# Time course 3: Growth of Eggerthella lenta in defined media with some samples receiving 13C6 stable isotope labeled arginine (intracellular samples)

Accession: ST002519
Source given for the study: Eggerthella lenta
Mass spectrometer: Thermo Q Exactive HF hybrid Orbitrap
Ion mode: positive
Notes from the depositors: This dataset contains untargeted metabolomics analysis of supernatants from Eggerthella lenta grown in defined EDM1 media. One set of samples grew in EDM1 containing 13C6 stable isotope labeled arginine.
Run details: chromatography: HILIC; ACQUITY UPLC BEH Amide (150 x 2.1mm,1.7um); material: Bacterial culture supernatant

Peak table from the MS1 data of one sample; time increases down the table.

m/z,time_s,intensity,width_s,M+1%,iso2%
60.0576,303,1.1e5,4,-,-
140.0821,303,9.7e4,5,-,-
227.2197,303,4.7e4,4,-,-
306.9019,303,4.7e4,9,-,-
240.9911,303,6.2e4,7,-,-
197.1678,304,1.1e5,23,-,-
77.9989,304,7.2e4,31,-,-
595.5379,304,6.0e4,3,-,-
89.5068,305,3.2e5,24,-,-
214.1485,305,3.1e5,6,-,-
107.0722,305,2.0e5,2,-,-
98.0714,305,2.0e5,5,-,-
112.0871,305,1.1e5,5,-,-
196.1836,305,1.1e5,13,-,-
196.1510,305,7.7e4,21,-,-
197.1686,305,6.7e4,8,-,-
196.2209,305,6.5e4,6,-,-
183.0306,305,4.8e4,18,-,-
345.8946,305,1.5e5,6,-,-
98.0137,305,7.7e4,30,-,-
141.9289,305,4.6e4,4,-,-
277.8605,305,4.2e4,4,-,-
602.8745,306,4.4e4,5,-,-
127.0980,306,5.4e5,3,7,-
208.1809,306,8.3e4,31,-,-
184.5400,306,6.6e4,21,-,-
141.9895,306,5.6e4,9,-,-
144.1134,306,4.7e4,13,-,-
125.1075,307,3.4e5,31,-,-
182.9754,307,1.3e5,6,-,-
214.1232,307,7.7e4,8,-,-
104.1071,307,6.8e4,5,-,-
61.0480,307,4.4e4,19,-,-
214.0673,307,2.5e5,13,-,-
214.0604,307,9.7e4,10,-,-
74.0851,309,7.1e4,4,-,-
218.0912,309,5.7e4,47,-,-
214.9715,309,1.7e5,5,-,-
213.2133,309,1.6e5,19,-,-
209.9459,309,6.7e4,83,-,-
144.1384,309,4.4e4,4,-,-
120.1035,310,1.9e5,98,-,-
137.0459,310,1.4e5,5,-,-
78.0423,310,5.4e4,16,-,-
462.1472,310,4.1e4,15,-,-
473.3413,310,1.3e5,10,-,-
99.0138,311,1.3e5,5,-,-
214.1258,311,6.9e4,8,-,-
89.0598,311,6.8e4,23,-,-
190.1230,311,5.8e4,48,-,-
141.9528,312,1.4e5,10,-,-
214.1315,312,7.2e4,5,-,-
468.3262,312,5.6e4,4,-,-
474.3450,312,4.3e4,6,-,-
110.5219,313,7.1e4,7,-,-
125.0905,313,8.0e4,47,-,-
101.0962,313,6.6e4,23,-,-
209.0922,313,6.4e4,42,-,-
183.9850,314,9.2e4,15,-,-
196.1658,315,4.7e5,5,-,-
215.1041,316,1.2e5,16,-,-
198.1946,316,8.0e4,19,-,-
277.8603,316,4.1e4,12,-,-
99.0138,316,1.1e5,9,-,-
141.9903,316,4.8e4,13,-,-
127.0867,317,8.1e4,32,-,-
196.2213,317,7.0e4,19,-,-
214.0472,317,6.0e4,14,-,-
214.1483,317,3.1e5,9,-,-
105.0448,317,1.7e5,100,-,-
74.1080,317,5.9e4,21,-,-
246.2427,317,5.0e4,13,-,-
214.0531,318,6.4e4,7,-,-
93.0739,318,6.1e4,23,-,-
213.9748,318,5.0e4,10,-,-
97.5145,318,1.2e5,37,-,-
227.2197,318,4.9e4,7,-,-
214.1555,318,4.3e4,5,-,-
115.0867,319,4.0e5,49,-,-
159.1130,319,3.6e5,79,-,-
90.0550,319,3.4e5,63,-,-
214.0318,319,3.2e5,15,-,-
198.1769,319,2.7e5,25,-,-
182.9948,319,1.1e5,14,-,-
148.0984,319,9.4e4,52,-,-
141.9685,319,5.6e4,17,-,-
195.9936,319,5.0e4,19,-,-
182.1654,319,4.2e4,31,-,-
166.0727,320,1.2e5,4,-,-
145.0974,320,1.1e5,33,-,-
73.0649,320,3.1e5,33,-,-
141.9526,320,1.2e5,11,-,-
198.1600,320,7.1e4,14,-,-
196.1876,320,6.3e4,6,-,-
99.0554,320,4.4e4,21,-,-
141.9277,320,4.2e4,21,-,-
86.0965,321,7.0e5,10,-,-
131.1181,321,3.0e5,48,-,-
117.1023,321,1.2e5,56,-,-
196.1191,321,7.6e4,20,-,-
606.3697,321,6.3e4,29,-,-
165.1138,321,5.9e4,21,-,-
228.2325,321,5.5e4,5,-,-
100.5101,321,5.0e4,5,-,-
76.0394,321,6.1e4,39,-,-
143.1180,321,5.4e4,19,-,-
135.0667,321,4.4e4,3,-,-
73.0761,322,3.0e5,8,-,-
196.1802,322,2.2e5,31,-,-
104.0707,322,8.5e4,22,-,-
584.3572,322,5.6e4,14,-,-
214.1483,323,3.0e5,20,-,-
136.0619,323,1.5e5,28,-,-
202.1802,323,1.2e5,4,-,-
198.1957,323,8.6e4,18,-,-
169.0973,323,7.7e4,5,-,-
194.1180,323,7.6e4,10,-,-
215.1087,323,5.0e4,4,-,-
141.9526,324,1.0e5,14,-,-
152.0475,324,7.5e4,31,-,-
141.9897,324,4.5e4,10,-,-
134.1177,325,4.1e5,8,-,-
214.1157,325,1.1e5,7,-,-
214.1227,325,7.5e4,5,-,-
77.0389,326,6.8e5,6,7,-
104.1071,327,1.2e5,9,-,-
214.0464,327,6.1e4,5,-,-
196.2179,327,4.6e4,3,-,-
74.0986,328,1.9e5,9,-,-
134.0812,328,1.2e5,3,-,-
99.0137,328,8.0e4,5,-,-
233.1219,328,5.9e4,16,-,-
218.0844,328,4.2e4,18,-,-
214.1511,329,1.3e5,8,-,-
107.0492,329,9.2e4,3,-,-
196.1526,329,7.6e4,17,-,-
148.0427,329,6.7e4,8,-,-
241.2280,329,5.6e4,33,-,-
76.0758,329,5.2e4,4,-,-
200.0745,329,4.8e4,27,-,-
223.0543,329,4.6e4,39,-,-
135.1018,330,4.2e4,54,-,-
60.0446,330,6.5e5,7,-,-
214.2035,330,5.8e4,10,-,-
184.1446,330,4.4e4,20,-,-
141.9535,331,6.5e4,5,-,-
224.9884,331,4.7e4,9,-,-
168.1383,331,4.4e4,42,-,-
110.0602,331,3.6e5,5,-,-
198.1769,331,2.9e5,27,-,-
73.0649,331,2.5e5,13,-,-
121.0649,331,1.8e5,3,-,-
214.1315,331,8.7e4,17,-,-
214.0511,331,7.9e4,8,-,-
237.2322,331,4.7e4,10,-,-
288.1963,331,4.5e4,4,-,-
584.8587,331,4.1e4,6,-,-
214.1121,332,2.2e5,14,-,-
214.0439,332,8.1e4,10,-,-
215.0353,332,4.2e4,47,-,-
562.3435,332,4.8e4,14,-,-
214.2108,332,4.6e4,3,-,-
606.8713,332,4.1e4,8,-,-
392.2466,333,7.7e4,24,-,-
228.2323,333,5.4e4,10,-,-
84.0557,333,4.5e4,5,-,-
201.9764,333,4.2e4,8,-,-
86.0965,334,7.0e5,10,-,-
214.1225,334,7.5e4,4,-,-
74.0942,334,1.3e5,13,-,-
213.2077,334,7.7e4,23,-,-
214.1261,334,7.6e4,14,-,-
90.0914,335,5.3e5,4,-,-
73.0761,335,3.3e5,12,-,-
60.0576,335,1.4e5,34,-,-
136.0619,335,1.1e5,66,-,-
158.0813,335,1.1e5,54,-,-
214.9770,335,7.9e4,5,-,-
196.2212,335,6.3e4,6,-,-
196.1782,335,2.3e5,34,-,-
143.9592,335,2.3e5,23,-,-
120.0656,335,1.7e5,115,-,-
105.9539,335,1.3e5,26,-,-
215.1041,335,1.1e5,15,-,-
628.3832,335,6.5e4,8,-,-
313.1434,335,6.4e4,51,-,-
182.9954,335,6.1e4,6,-,-
112.0758,335,4.5e4,11,-,-
77.0389,336,6.5e5,10,9,-
214.0335,336,3.3e5,3,-,-
270.0974,336,1.7e5,3,-,-
197.1680,336,1.1e5,21,-,-
196.1208,336,7.1e4,5,-,-
196.1520,336,5.7e4,3,-,-
209.9458,336,4.8e4,8,-,-
170.0926,336,8.0e4,4,-,-
159.0267,336,4.7e4,24,-,-
75.1002,338,6.8e5,4,-,-
99.0138,338,4.7e4,9,-,-
198.1957,338,8.6e4,17,-,-
72.0809,339,5.8e5,14,-,-
60.0639,339,4.3e5,21,-,-
102.0914,339,8.1e4,35,-,-
219.0481,339,5.8e4,17,-,-
77.0389,340,6.3e5,4,-,-
127.1231,340,4.4e5,4,8,-
131.0948,340,2.4e5,4,-,-
213.9740,340,5.6e4,31,-,-
215.1088,340,5.0e4,7,-,-
84.0809,340,2.7e5,5,-,-
148.0428,340,1.0e5,13,-,-
148.1082,340,4.6e4,8,-,-
214.1191,341,1.2e5,14,-,-
196.1524,341,7.0e4,15,-,-
185.1651,341,3.5e5,4,-,-
214.0564,341,8.4e4,6,-,-
214.1261,342,9.6e4,3,-,-
141.9651,342,7.9e4,10,-,-
141.9665,342,6.3e4,10,-,-
77.0389,343,7.0e5,11,-,-
60.0446,343,5.4e5,6,-,-
110.0201,343,2.2e5,14,-,-
60.0576,343,1.5e5,8,-,-
197.1680,343,8.9e4,5,-,-
196.2180,343,4.9e4,10,-,-
72.0809,343,6.4e5,4,-,-
73.0761,343,3.2e5,4,-,-
100.1121,343,2.5e5,37,-,-
129.1023,343,1.5e5,117,-,-
182.9954,343,6.1e4,6,-,-
112.0505,344,1.4e5,2,-,-
215.1052,344,1.2e5,14,-,-
241.2040,345,3.9e5,5,35,-
78.0421,345,4.3e4,4,-,-
74.1001,346,4.2e4,3,-,-
72.0809,346,5.9e5,3,5,-
73.0761,346,2.9e5,4,-,-
92.0370,347,3.4e5,3,-,-
141.9522,347,6.6e4,12,-,-
214.0637,348,2.0e5,6,-,-
214.1386,348,5.0e4,4,-,-
371.3159,348,4.3e4,26,-,-
213.9671,348,4.1e4,16,-,-
152.0707,348,2.9e5,3,-,-
214.1453,348,2.9e5,8,-,-
134.0602,348,1.1e5,3,-,-
198.1740,348,6.3e4,18,-,-
208.1698,348,4.2e4,9,-,-
214.1346,348,4.1e4,4,-,-
214.0294,349,2.3e5,4,-,-
214.9774,349,9.5e4,7,-,-
78.0422,349,6.2e4,4,-,-
214.0454,349,5.8e4,11,-,-
214.2041,349,5.5e4,10,-,-
214.1296,350,6.3e4,10,-,-
158.0192,350,6.0e4,10,-,-
72.0809,350,6.7e5,9,-,-
254.2233,350,6.0e4,86,-,-
112.9559,350,5.7e4,8,-,-
73.0761,351,2.9e5,3,-,-
214.0360,351,1.6e5,6,-,-
122.0965,351,9.6e4,52,-,-
275.1428,351,5.5e4,7,-,-
294.1735,351,4.7e4,27,-,-
92.0370,352,3.7e5,4,-,-
197.1679,352,1.1e5,13,-,-
196.1560,352,9.8e4,33,-,-
198.1958,352,7.8e4,10,-,-
240.2067,352,6.1e4,18,-,-
112.0505,353,3.6e5,2,-,-
217.0980,353,7.2e4,80,-,-
214.0567,353,6.8e4,10,-,-
214.0533,353,6.3e4,14,-,-
151.0867,353,1.2e5,5,-,-
235.1186,353,7.3e4,4,-,-
158.0239,354,1.2e5,10,-,-
73.0761,354,2.7e5,9,-,-
228.0979,354,2.6e5,4,-,-
196.1876,355,5.7e4,15,-,-
92.0370,355,3.5e5,8,8,-
198.1768,356,2.5e5,9,-,-
61.0398,356,1.7e5,31,-,-
73.0649,356,1.0e5,8,-,-
154.1088,357,5.9e5,3,-,-
88.0758,357,2.9e5,15,-,-
74.0987,357,2.5e5,4,-,-
60.0574,357,1.9e5,8,-,-
265.1774,357,8.8e4,20,-,-
234.1152,357,6.2e4,101,-,-
159.0266,357,4.8e4,11,-,-
241.2280,357,4.7e4,18,-,-
78.0422,357,4.6e4,6,-,-
72.0809,358,6.5e5,3,-,-
172.1194,358,4.2e5,4,-,-
198.1960,359,8.3e4,10,-,-
196.1526,359,6.3e4,12,-,-
194.1387,359,4.4e4,35,-,-
214.2043,359,5.8e4,9,-,-
158.0192,359,5.3e4,7,-,-
200.0742,359,5.2e4,39,-,-
159.0267,359,4.9e4,5,-,-
214.2117,359,4.2e4,16,-,-
70.0652,360,4.0e5,12,-,-
214.0481,360,9.0e4,5,-,-
72.0809,360,6.2e5,4,-,-
214.1120,360,2.6e5,4,-,-
196.1803,360,2.1e5,17,-,-
196.1557,360,7.4e4,6,-,-
258.1270,360,6.6e4,39,-,-
310.1683,360,4.1e4,21,-,-
215.1051,361,1.2e5,13,-,-
196.1197,363,7.1e4,30,-,-
214.0704,363,3.7e5,10,8,-
90.0914,363,3.1e5,4,-,-
132.1132,363,2.8e5,4,-,-
196.1523,363,7.7e4,9,-,-
355.8768,363,5.3e4,24,-,-
215.0975,364,2.0e5,7,-,-
215.1029,364,1.2e5,9,-,-
214.0598,364,1.2e5,7,-,-
196.1835,364,9.8e4,57,-,-
215.1089,364,5.1e4,7,-,-
72.0809,365,6.4e5,11,-,-
92.0370,365,3.0e5,6,9,-
73.0761,365,2.8e5,7,-,-
197.1680,365,9.4e4,10,-,-
214.1225,365,6.8e4,20,-,-
90.0550,366,3.3e5,6,-,-
95.9735,366,7.0e4,11,-,-
214.1332,366,4.3e4,17,-,-
142.0040,366,2.0e5,161,-,-
231.1028,367,5.5e4,5,-,-
213.9757,368,4.1e4,9,-,-
70.0652,369,3.4e5,19,-,-
125.1074,369,1.4e5,31,-,-
140.0899,369,7.8e4,4,-,-
118.0679,369,6.6e4,8,-,-
245.1867,369,4.5e4,5,-,-
88.0757,369,2.6e5,15,-,-
214.1189,369,9.6e4,15,-,-
214.0528,369,7.5e4,11,-,-
198.1959,369,7.1e4,20,-,-
140.0706,369,4.7e4,6,-,-
343.2120,369,4.4e4,51,-,-
98.0714,370,5.4e5,3,-,-
117.0790,370,1.6e5,3,-,-
196.1560,370,9.3e4,27,-,-
213.9720,370,4.7e4,7,-,-
198.1769,371,2.6e5,9,-,-
196.1615,371,2.3e5,69,-,-
140.9960,371,1.1e5,13,-,-
313.1257,371,5.3e4,3,-,-
269.0884,371,6.7e5,4,12,-
102.1278,371,3.5e5,19,-,-
314.1461,371,1.4e5,4,-,-
197.1680,371,1.0e5,11,-,-
291.0705,371,1.0e5,5,-,-
369.0133,371,7.0e4,3,-,-
628.3835,371,5.0e4,6,-,-
606.8716,371,4.8e4,12,-,-
239.1494,371,4.3e4,16,-,-
115.0867,372,4.1e5,54,-,-
61.0529,372,3.8e5,3,-,-
92.0370,372,3.5e5,11,-,-
328.1368,372,1.5e5,3,-,-
314.8500,372,8.6e4,70,-,-
90.0550,373,3.3e5,20,-,-
214.1155,373,1.7e5,18,-,-
87.0998,373,6.8e4,8,-,-
196.2202,373,6.7e4,42,-,-
173.1399,373,5.1e4,2,-,-
562.3438,373,4.1e4,20,-,-
354.7693,373,4.1e4,6,-,-
73.0761,373,3.5e5,7,-,-
214.0289,373,1.8e5,8,-,-
196.1524,373,5.8e4,9,-,-
198.1768,374,2.6e5,5,-,-
200.1640,374,4.5e4,52,-,-
158.0194,375,5.2e4,20,-,-
196.1868,375,4.3e4,4,-,-
72.0809,376,5.6e5,5,-,-
214.1480,376,3.0e5,17,-,-
214.9719,376,1.8e5,7,-,-
213.2130,376,1.6e5,11,-,-
101.0791,376,1.3e5,36,-,-
214.0414,376,5.8e4,10,-,-
214.2109,376,4.5e4,9,-,-
159.1493,376,4.1e4,67,-,-
120.0809,376,2.0e5,35,-,-
76.0758,376,2.0e5,4,-,-
221.0926,376,1.8e5,3,-,-
141.9613,376,5.2e4,5,-,-
277.8602,376,5.1e4,68,-,-
196.1803,377,1.9e5,19,-,-
214.1395,377,4.9e4,3,-,-
227.2195,377,4.2e4,13,-,-
209.9458,378,4.9e4,49,-,-
215.1052,378,1.0e5,8,-,-
73.0761,379,3.6e5,5,-,-
88.0951,379,1.1e5,46,-,-
